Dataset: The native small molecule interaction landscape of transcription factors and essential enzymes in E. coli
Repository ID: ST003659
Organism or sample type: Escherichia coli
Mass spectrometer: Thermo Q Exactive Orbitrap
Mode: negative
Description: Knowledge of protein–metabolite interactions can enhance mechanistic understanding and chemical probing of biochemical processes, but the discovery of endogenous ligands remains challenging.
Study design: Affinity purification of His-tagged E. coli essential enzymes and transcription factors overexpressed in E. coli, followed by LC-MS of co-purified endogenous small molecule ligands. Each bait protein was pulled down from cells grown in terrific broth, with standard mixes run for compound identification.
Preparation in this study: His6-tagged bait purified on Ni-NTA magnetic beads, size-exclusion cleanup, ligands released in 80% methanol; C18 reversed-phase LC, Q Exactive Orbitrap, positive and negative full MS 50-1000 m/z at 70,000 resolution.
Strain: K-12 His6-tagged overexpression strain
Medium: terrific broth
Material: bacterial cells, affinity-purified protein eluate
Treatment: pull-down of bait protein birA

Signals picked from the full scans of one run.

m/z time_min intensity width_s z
285.098 3.94 1.9e4 65 -
201.039 3.94 1.6e4 43 -
176.894 3.94 1.5e4 19 -
116.961 3.94 1.5e4 10 -
363.166 3.94 1.4e4 29 -
300.018 3.94 1.3e4 9 -
127.002 3.96 1.6e4 142 -
293.175 3.96 1.5e4 37 -
325.165 3.98 4.1e4 8 -
286.166 3.98 1.8e4 5 -
202.108 4.00 3.9e4 22 -
118.941 4.00 1.7e4 43 -
169.069 4.00 1.5e4 17 -
351.166 4.02 3.6e4 19 -
210.040 4.02 1.7e4 37 -
341.288 4.02 1.5e4 28 -
154.964 4.02 1.4e4 8 -
317.124 4.05 1.9e4 79 -
207.102 4.05 1.6e4 61 -
167.107 4.05 1.2e4 14 -
210.113 4.07 4.1e4 23 -
349.186 4.07 3.7e4 23 -
166.123 4.07 2.9e4 24 -
269.077 4.07 2.0e4 40 -
135.047 4.07 1.7e4 19 -
281.160 4.09 1.5e4 123 -
214.144 4.11 2.9e4 6 -
168.102 4.11 1.8e4 88 -
161.063 4.11 1.4e4 12 -
309.170 4.13 5.5e4 9 -
157.013 4.13 1.4e4 12 -
365.181 4.13 1.4e4 14 -
170.035 4.15 2.1e4 82 -
250.144 4.15 1.4e4 13 -
287.150 4.17 1.8e4 58 -
270.215 4.17 1.2e4 8 -
405.212 4.20 2.8e4 22 -
245.066 4.20 1.5e4 42 -
116.938 4.22 2.4e4 12 -
152.985 4.22 1.6e4 61 -
187.115 4.22 1.6e4 52 -
176.894 4.22 1.4e4 15 -
311.186 4.24 4.6e4 6 -
144.073 4.24 1.9e4 211 -
393.213 4.26 6.4e4 14 -
225.185 4.26 1.8e4 182 -
137.096 4.28 1.7e4 5 -
293.175 4.28 1.6e4 18 -
194.045 4.30 8.2e4 9 -
121.031 4.30 4.2e4 86 -
162.018 4.30 1.8e4 207 -
150.063 4.30 1.6e4 50 -
130.991 4.30 1.5e4 26 -
281.139 4.32 1.8e4 35 -
456.803 4.32 1.7e4 46 -
227.986 4.32 1.3e4 15 -
212.834 4.34 4.0e4 93 -
227.004 4.34 1.8e4 79 -
285.098 4.34 1.7e4 10 -
245.139 4.34 1.4e4 8 -
187.133 4.37 3.3e4 119 -
194.988 4.37 2.2e4 56 -
114.935 4.37 2.2e4 134 -
181.050 4.37 2.0e4 197 -
409.207 4.37 2.0e4 28 -
259.082 4.37 1.7e4 35 -
109.039 4.37 1.6e4 8 -
204.087 4.37 1.4e4 20 -
293.124 4.37 1.3e4 14 -
231.175 4.39 1.5e4 20 -
255.160 4.41 1.4e4 6 -
226.006 4.43 2.8e4 72 -
154.964 4.43 1.3e4 12 -
244.905 4.43 1.3e4 12 -
125.899 4.45 9.8e4 68 -
182.008 4.45 3.1e4 8 -
154.123 4.45 2.7e4 5 -
198.113 4.47 1.1e5 8 -
214.942 4.47 1.6e4 45 -
146.986 4.49 5.6e4 28 -
235.072 4.49 4.2e4 6 -
193.050 4.49 1.4e4 8 -
324.859 4.49 1.3e4 8 -
209.118 4.52 1.7e4 163 -
407.228 4.54 1.7e4 17 -
137.096 4.54 1.5e4 8 -
251.128 4.54 1.4e4 40 -
210.983 4.56 2.0e4 19 -
264.908 4.56 1.4e4 12 -
180.998 4.56 1.3e4 15 -
271.155 4.58 1.6e4 29 -
271.228 4.58 1.6e4 17 -
109.028 4.60 1.5e4 42 -
186.084 4.60 1.5e4 9 -
281.160 4.60 1.5e4 28 -
341.288 4.60 1.4e4 29 -
226.071 4.62 7.3e4 8 -
149.063 4.62 2.5e4 248 -
216.829 4.62 2.0e4 79 -
221.118 4.62 1.7e4 13 -
228.160 4.64 1.2e5 6 -
451.254 4.64 2.4e4 20 -
293.175 4.64 1.6e4 5 -
207.138 4.66 6.9e4 14 -
171.847 4.66 1.8e4 69 -
116.894 4.66 1.4e4 13 -
359.171 4.69 1.9e4 70 -
275.150 4.69 1.7e4 13 -
233.066 4.69 1.4e4 18 -
311.150 4.69 1.4e4 15 -
250.144 4.69 1.4e4 38 -
165.058 4.71 1.1e5 9 -
125.899 4.73 8.4e4 6 -
167.107 4.73 1.6e4 40 -
249.098 4.73 1.5e4 14 -
223.097 4.73 1.5e4 38 -
221.066 4.75 1.4e4 14 -
182.008 4.77 5.1e4 9 -
211.170 4.77 1.5e4 10 -
285.207 4.81 2.8e4 11 -
258.171 4.81 2.1e4 5 -
186.981 4.81 2.0e4 8 -
233.924 4.81 1.9e4 15 -
233.190 4.81 1.6e4 10 -
189.127 4.83 1.7e4 22 -
231.123 4.83 1.3e4 11 -
209.118 4.86 2.0e4 50 -
330.308 4.86 1.6e4 54 -
215.009 4.86 1.3e4 14 -
207.065 4.88 1.4e4 18 -
192.960 4.90 3.4e4 202 -
170.035 4.90 1.7e4 10 -
204.087 4.90 1.5e4 20 -
405.212 4.92 1.5e4 13 -
134.972 4.92 1.3e4 9 -
125.899 4.94 9.4e4 28 -
331.176 4.94 2.7e4 94 -
174.961 4.94 1.9e4 46 -
234.932 4.94 1.9e4 138 -
127.014 4.96 1.7e4 11 -
150.063 4.96 1.6e4 8 -
201.149 4.98 1.9e4 24 -
302.985 5.00 2.1e4 107 -
173.956 5.03 1.1e5 256 -
194.939 5.03 4.3e4 290 -
195.029 5.03 1.7e4 10 -
297.170 5.05 2.2e4 41 -
177.055 5.05 1.9e4 205 -
157.013 5.05 1.9e4 20 -
231.050 5.05 1.6e4 8 -
271.155 5.05 1.6e4 10 -
282.098 5.07 2.7e4 5 -
195.050 5.07 2.4e4 103 -
389.181 5.07 1.9e4 17 -
307.139 5.07 1.6e4 23 -
155.030 5.09 4.2e4 9 -
271.191 5.09 2.7e4 9 -
343.176 5.09 1.9e4 23 -
176.935 5.11 4.6e4 19 -
172.974 5.11 2.4e4 183 -
166.992 5.11 2.1e4 8 -
193.035 5.11 2.0e4 114 -
343.139 5.11 1.7e4 25 -
221.118 5.11 1.6e4 23 -
230.945 5.11 1.6e4 97 -
225.185 5.13 2.0e4 23 -
242.103 5.13 1.6e4 33 -
391.197 5.15 2.3e4 107 -
368.871 5.15 2.2e4 24 -
165.003 5.15 2.2e4 191 -
196.894 5.15 2.0e4 11 -
189.127 5.15 1.9e4 13 -
259.154 5.15 1.8e4 15 -
233.190 5.15 1.4e4 13 -
135.893 5.17 1.0e5 43 -
350.860 5.17 9.0e4 28 1
180.841 5.17 4.7e4 11 -
270.903 5.17 4.3e4 23 -
178.843 5.17 4.0e4 19 -
214.859 5.17 3.7e4 25 -
290.893 5.17 3.5e4 24 -
294.831 5.17 3.0e4 13 -
181.013 5.17 2.4e4 10 -
201.039 5.17 2.3e4 57 -
207.050 5.17 2.3e4 213 -
341.160 5.17 2.2e4 43 -
162.018 5.17 2.1e4 65 -
162.048 5.17 2.1e4 173 -
210.040 5.17 2.1e4 69 -
218.851 5.17 2.1e4 19 -
261.098 5.17 2.0e4 61 -
212.092 5.17 1.9e4 46 -
127.002 5.17 1.9e4 45 -
219.050 5.17 1.7e4 64 -
314.033 5.17 1.6e4 23 -
317.124 5.17 1.6e4 10 -
180.998 5.17 1.5e4 10 -
311.150 5.17 1.4e4 22 -
355.176 5.17 1.4e4 14 -
217.853 5.20 7.9e4 22 -
342.101 5.20 5.0e4 5 -
137.891 5.20 3.7e4 34 -
116.961 5.20 3.2e4 19 -
300.018 5.20 2.8e4 48 -
315.181 5.20 2.6e4 59 -
143.914 5.20 2.3e4 176 -
305.124 5.20 2.2e4 56 -
158.992 5.20 2.0e4 171 -
269.175 5.20 1.9e4 31 -
270.215 5.20 1.9e4 11 -
233.066 5.20 1.7e4 27 -
169.069 5.20 1.6e4 74 -
150.956 5.20 1.6e4 13 -
357.155 5.20 1.4e4 14 -
256.846 5.22 5.8e4 19 -
340.794 5.22 2.3e4 18 -
116.042 5.22 1.6e4 17 -
119.052 5.24 1.1e5 89 -
146.081 5.24 3.3e4 340 -
338.795 5.24 2.1e4 20 -
263.113 5.24 1.6e4 15 -
156.920 5.26 5.4e4 70 -
163.078 5.26 1.7e4 20 -
194.988 5.26 1.4e4 15 -
278.828 5.28 2.0e4 25 -
221.066 5.28 1.8e4 25 -
167.107 5.28 1.5e4 15 -
186.084 5.28 1.4e4 22 -
300.810 5.30 1.9e4 19 -
144.102 5.30 1.7e4 14 -
237.134 5.30 1.6e4 8 -
240.087 5.32 5.8e4 16 -
285.098 5.32 1.9e4 36 -
138.909 5.34 2.5e4 61 -
109.028 5.34 2.0e4 52 -
177.055 5.34 1.9e4 28 -
204.087 5.34 1.5e4 13 -
234.932 5.34 1.4e4 8 -
204.946 5.36 9.3e4 8 -
206.943 5.36 7.5e4 5 -
160.955 5.36 4.7e4 6 -
162.953 5.36 3.0e4 5 -
271.228 5.36 1.7e4 14 -
281.160 5.36 1.4e4 14 -
223.097 5.39 2.0e4 18 -
195.029 5.39 1.5e4 14 -
125.899 5.41 7.8e4 22 -
387.202 5.41 2.0e4 28 -
262.852 5.41 2.0e4 22 -
241.870 5.41 2.0e4 34 -
359.171 5.41 1.6e4 17 -
118.028 5.43 1.9e4 225 -
181.050 5.43 1.5e4 14 -
202.108 5.43 1.5e4 22 -
284.867 5.45 4.5e4 48 -
174.949 5.45 1.6e4 11 -
206.897 5.45 1.5e4 11 -
169.016 5.47 2.8e4 208 -
193.086 5.49 2.4e4 283 -
285.207 5.49 2.2e4 6 -
237.134 5.49 2.0e4 28 -
201.149 5.49 1.5e4 19 -
215.164 5.51 6.0e4 9 -
152.070 5.51 2.1e4 188 -
134.046 5.51 2.0e4 222 -
343.139 5.51 1.8e4 10 -
226.108 5.51 1.5e4 18 -
357.155 5.51 1.5e4 14 -
179.074 5.53 1.2e5 8 -
112.039 5.53 4.5e4 405 -
150.008 5.53 2.5e4 94 -
174.048 5.53 1.4e4 8 -
212.092 5.58 1.9e4 15 -
456.803 5.58 1.6e4 25 -
150.956 5.58 1.6e4 9 -
196.024 5.58 1.5e4 17 -
219.050 5.58 1.4e4 8 -
324.859 5.58 1.4e4 17 -
145.068 5.60 1.7e4 15 -
215.009 5.60 1.7e4 15 -
244.874 5.62 5.5e4 55 -
160.083 5.62 2.8e4 23 -
165.091 5.62 1.7e4 65 -
277.144 5.64 7.5e4 6 -
390.831 5.64 2.2e4 33 -
225.185 5.64 1.6e4 10 -
140.977 5.66 2.1e4 37 -
167.107 5.66 1.4e4 6 -
224.915 5.66 1.4e4 11 -
161.063 5.68 2.5e4 108 -
327.254 5.68 2.0e4 9 -
147.080 5.68 2.0e4 19 -
334.896 5.70 6.8e4 32 -
166.956 5.70 2.2e4 43 -
256.926 5.70 2.2e4 28 -
144.974 5.70 2.0e4 36 -
118.028 5.70 1.8e4 6 -
317.124 5.70 1.6e4 15 -
285.170 5.70 1.6e4 19 -
257.066 5.70 1.5e4 17 -
190.954 5.72 2.6e4 39 -
180.988 5.75 7.7e4 14 -
122.966 5.75 6.0e4 46 -
400.867 5.75 4.4e4 29 -
302.985 5.75 2.2e4 46 -
134.972 5.75 1.8e4 14 -
281.139 5.75 1.8e4 39 -
196.024 5.75 1.7e4 15 -
125.899 5.77 9.2e4 33 -
181.049 5.77 2.1e4 56 -
253.082 5.77 1.7e4 17 -
209.118 5.77 1.7e4 17 -
188.938 5.79 5.3e4 43 -
194.988 5.79 2.3e4 15 -
157.013 5.79 1.9e4 18 -
263.113 5.79 1.9e4 15 -
389.181 5.79 1.9e4 19 -
440.860 5.81 2.1e4 25 -
359.207 5.81 1.6e4 6 -
294.903 5.83 3.2e4 34 -
341.197 5.83 1.5e4 17 -
184.967 5.85 4.0e4 43 -
350.839 5.85 2.0e4 37 -
296.919 5.85 1.7e4 13 -
287.150 5.85 1.6e4 34 -
165.076 5.87 1.9e4 15 -
163.078 5.87 1.8e4 33 -
125.034 5.89 1.4e4 13 -
150.063 5.92 1.5e4 14 -
177.055 5.94 1.8e4 15 -
237.113 5.96 3.5e4 13 -
311.223 5.96 1.8e4 5 -
171.847 5.96 1.6e4 5 -
109.028 5.96 1.5e4 8 -
195.138 5.98 2.3e4 50 -
240.087 5.98 1.8e4 5 -
221.066 5.98 1.8e4 42 -
127.014 5.98 1.6e4 17 -
207.102 5.98 1.3e4 10 -
271.191 6.00 4.8e4 10 -
210.040 6.00 2.1e4 26 -
194.988 6.00 1.5e4 9 -
250.144 6.00 1.5e4 13 -
234.932 6.02 1.8e4 38 -
155.946 6.04 6.2e4 203 -
168.056 6.04 2.0e4 27 -
167.107 6.04 1.6e4 15 -
227.985 6.04 1.5e4 8 -
153.966 6.09 2.4e4 200 -
209.118 6.09 1.5e4 8 -
221.081 6.11 3.6e4 8 -
130.991 6.11 2.1e4 16 -
433.244 6.13 2.2e4 25 -
157.013 6.13 2.1e4 30 -
166.992 6.15 5.6e4 9 -
313.931 6.15 3.9e4 35 -
163.087 6.15 3.1e4 348 -
193.034 6.15 2.1e4 33 -
233.066 6.15 1.9e4 44 -
202.108 6.15 1.6e4 13 -
230.985 6.17 1.2e5 9 -
270.207 6.17 5.7e4 5 -
191.055 6.17 4.3e4 198 -
368.870 6.17 2.6e4 19 -
327.181 6.19 8.4e4 9 -
125.899 6.19 8.2e4 11 -
174.954 6.19 7.2e4 255 -
205.071 6.19 4.7e4 194 -
196.894 6.19 3.9e4 19 -
118.997 6.19 3.7e4 47 -
179.034 6.19 2.7e4 247 -
195.050 6.19 2.2e4 37 -
301.038 6.19 2.0e4 11 -
219.050 6.19 1.9e4 29 -
341.160 6.19 1.9e4 25 -
211.060 6.19 1.8e4 32 -
235.953 6.21 9.1e4 29 -
191.019 6.21 8.0e4 26 -
147.029 6.21 6.3e4 309 -
135.029 6.21 6.1e4 236 -
297.170 6.21 3.1e4 53 -
330.999 6.21 2.7e4 314 -
150.055 6.21 2.6e4 186 -
176.935 6.21 2.4e4 18 -
212.092 6.21 1.8e4 32 -
163.024 6.23 4.1e4 199 -
171.977 6.23 3.2e4 208 -
166.983 6.23 3.2e4 194 -
271.227 6.23 1.9e4 9 -
193.090 6.25 1.2e5 6 -
208.934 6.25 5.4e4 29 -
290.893 6.25 4.3e4 24 -
385.295 6.25 2.3e4 6 -
196.884 6.25 2.3e4 14 -
210.113 6.25 1.9e4 20 -
135.047 6.25 1.8e4 123 -
293.124 6.25 1.8e4 30 -
223.097 6.25 1.6e4 27 -
140.985 6.27 3.2e4 255 -
396.762 6.27 3.1e4 22 -
